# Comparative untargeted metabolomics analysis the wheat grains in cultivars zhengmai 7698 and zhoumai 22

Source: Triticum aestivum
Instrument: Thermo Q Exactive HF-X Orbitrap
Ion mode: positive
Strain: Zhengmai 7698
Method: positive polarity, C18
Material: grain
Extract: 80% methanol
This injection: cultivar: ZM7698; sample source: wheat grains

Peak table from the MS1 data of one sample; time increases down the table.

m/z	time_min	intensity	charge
220.1309	5.82	4.0e6	-
223.1306	5.83	2.1e7	1
367.2093	5.83	2.0e7	1
233.0765	5.83	9.3e6	-
217.1436	5.83	8.1e6	-
191.1041	5.83	6.4e6	-
308.2221	5.83	6.3e6	-
201.0887	5.83	5.5e6	-
161.0962	5.83	5.1e6	-
265.0698	5.83	5.1e6	-
243.0884	5.83	4.6e6	-
259.0856	5.83	4.5e6	-
207.0993	5.83	3.6e6	-
389.1930	5.83	3.5e6	-
342.1160	5.84	2.3e7	1
222.1466	5.84	2.2e7	1
267.1204	5.84	1.6e7	1
885.2426	5.84	6.1e6	1
320.1341	5.84	5.7e6	-
417.2833	5.86	2.8e7	1
227.1255	5.86	2.6e7	1
195.0993	5.86	1.3e7	-
235.1306	5.86	8.7e6	-
175.0966	5.86	4.9e6	-
303.1568	5.86	3.7e6	-
217.0812	5.86	3.7e6	-
695.2312	5.86	3.7e6	-
365.1936	5.87	1.2e7	-
167.1041	5.87	9.4e6	-
267.1568	5.87	7.2e6	-
291.1568	5.87	6.1e6	-
391.2091	5.87	5.1e6	-
263.1732	5.88	4.9e6	-
291.1203	5.88	4.7e6	-
287.1253	5.88	4.7e6	-
293.1362	5.89	4.5e6	-
251.1621	5.89	3.9e6	-
471.1629	5.90	1.1e7	1
197.1148	5.90	1.1e7	-
417.1543	5.90	9.6e6	1
345.1310	5.90	5.1e6	-
189.0375	5.90	3.5e6	-
215.1255	5.91	9.9e6	-
195.0657	5.91	5.8e6	-
195.0870	5.91	5.7e6	-
199.0942	5.91	4.1e6	-
287.2370	5.91	4.0e6	-
549.1942	5.91	3.6e6	-
301.1047	5.92	2.5e7	1
254.1728	5.92	1.0e7	1
305.2477	5.93	1.7e7	1
629.3144	5.93	1.6e7	1
323.2581	5.93	1.4e7	1
223.0942	5.93	8.2e6	-
125.0962	5.93	7.1e6	-
417.2699	5.93	4.0e6	-
443.2618	5.94	1.7e7	1
371.0472	5.94	5.2e6	-
441.2462	5.95	1.0e7	1
185.0575	5.95	8.8e6	-
145.0648	5.95	4.0e6	-
773.3567	5.96	1.7e7	1
775.3720	5.96	1.6e7	1
163.0756	5.96	7.5e6	-
325.2738	5.96	6.5e6	1
237.1099	5.97	9.0e6	-
412.2390	5.97	7.4e6	-
224.1623	5.97	5.3e6	-
331.2087	5.97	4.8e6	-
467.3001	5.97	4.7e6	1
325.1989	5.97	4.5e6	-
295.1881	5.97	4.1e6	-
555.2775	5.97	3.4e6	1
541.2983	5.98	1.9e7	1
689.3717	5.98	1.0e7	1
687.3562	5.98	9.4e6	1
303.2319	5.98	5.6e6	1
456.3472	5.98	4.8e6	1
461.1782	5.98	3.5e6	-
237.1463	5.99	4.9e6	-
265.1798	6.00	4.5e6	-
305.1725	6.01	9.6e6	1
136.0216	6.01	4.6e6	-
344.2122	6.01	3.8e6	-
347.2306	6.01	3.5e6	-
191.1043	6.02	1.1e7	-
275.1618	6.02	1.0e7	1
369.2249	6.02	9.6e6	1
225.1098	6.02	6.6e6	-
221.1150	6.02	5.5e6	-
273.1461	6.02	3.9e6	-
241.0295	6.02	3.7e6	-
477.2096	6.02	3.6e6	-
415.2448	6.03	4.0e6	-
327.2143	6.03	3.9e6	-
214.1803	6.03	3.6e6	-
637.3171	6.04	3.5e6	-
331.1152	6.05	2.4e7	1
613.3193	6.05	1.6e7	1
281.1724	6.05	1.1e7	1
307.1884	6.05	6.5e6	-
337.2371	6.05	6.5e6	-
291.2682	6.05	6.4e6	-
393.1886	6.05	4.6e6	-
341.0997	6.05	4.4e6	-
365.2303	6.05	4.2e6	-
331.0814	6.05	4.2e6	-
557.3291	6.05	3.7e6	-
759.3768	6.05	3.6e6	-
325.1047	6.06	1.5e7	1
369.1308	6.06	5.7e6	-
627.2986	6.06	4.8e6	1
347.1465	6.08	2.4e7	1
315.1202	6.08	1.2e7	1
421.2197	6.08	8.1e6	1
267.1212	6.08	4.8e6	-
293.1724	6.08	4.5e6	-
389.1571	6.08	3.7e6	-
757.3616	6.09	8.4e6	1
442.3680	6.09	7.1e6	1
252.1571	6.09	3.8e6	-
195.0993	6.09	1.0e7	-
352.2458	6.09	9.1e6	1
351.1779	6.09	3.9e6	-
349.1986	6.10	2.5e7	1
396.2439	6.10	1.5e7	-
358.2277	6.10	1.1e7	1
381.3109	6.10	9.1e6	1
403.2931	6.10	6.5e6	1
231.0629	6.10	4.3e6	-
429.2828	6.10	4.1e6	-
243.1106	6.10	4.0e6	-
268.1884	6.11	2.6e7	1
377.2299	6.11	2.0e7	1
236.0717	6.11	1.6e7	1
214.0897	6.11	5.1e6	-
391.2455	6.11	5.0e6	-
319.2269	6.11	4.9e6	-
523.2877	6.11	4.2e6	-
214.1803	6.11	3.6e6	-
237.1098	6.12	7.1e6	-
419.2393	6.12	4.1e6	-
201.0523	6.12	3.5e6	-
347.1829	6.13	1.7e7	1
339.1203	6.13	1.7e7	1
280.0581	6.13	4.7e6	-
247.0942	6.13	3.9e6	-
307.2632	6.14	1.1e7	-
423.2354	6.14	9.4e6	1
671.3611	6.14	5.7e6	1
233.1150	6.14	4.8e6	-
419.2042	6.14	3.7e6	-
181.1225	6.15	2.3e7	1
246.2429	6.15	1.4e7	1
201.0887	6.15	3.9e6	-
290.2690	6.15	3.7e6	-
238.1778	6.16	6.7e6	-
151.0754	6.16	5.7e6	-
389.2510	6.16	5.2e6	-
329.1360	6.16	4.7e6	-
377.2798	6.17	4.1e6	-
405.2248	6.18	1.4e7	1
235.1306	6.18	1.2e7	1
257.1125	6.18	4.6e6	-
195.1384	6.18	4.2e6	-
391.1729	6.18	3.8e6	-
427.2668	6.19	2.5e7	1
372.2435	6.19	1.2e7	1
847.3935	6.19	4.8e6	1
423.3193	6.19	4.8e6	-
361.1621	6.19	4.2e6	-
209.1149	6.20	1.6e7	1
177.0885	6.20	1.2e7	-
403.2092	6.20	7.9e6	1
339.2525	6.20	5.8e6	1
277.1776	6.20	5.5e6	-
155.1067	6.20	5.1e6	-
109.1015	6.20	4.7e6	-
369.2249	6.21	6.8e6	1
373.1969	6.21	5.4e6	-
526.2218	6.21	5.1e6	1
348.2141	6.21	3.8e6	-
366.2243	6.21	3.7e6	-
558.2479	6.22	5.9e6	1
341.1020	6.22	5.4e6	1
248.1622	6.22	4.1e6	-
270.1465	6.23	1.2e7	1
239.1254	6.23	9.6e6	1
183.1355	6.24	5.4e6	-
437.2156	6.24	5.2e6	1
539.2826	6.24	3.9e6	1
425.2508	6.25	2.3e7	1
325.2736	6.25	2.1e7	1
289.2526	6.25	1.0e7	1
445.2466	6.25	6.6e6	1
117.0912	6.25	4.1e6	-
301.1410	6.26	8.8e6	1
323.2580	6.28	1.8e7	1
279.2319	6.28	6.6e6	-
401.1934	6.28	5.4e6	1
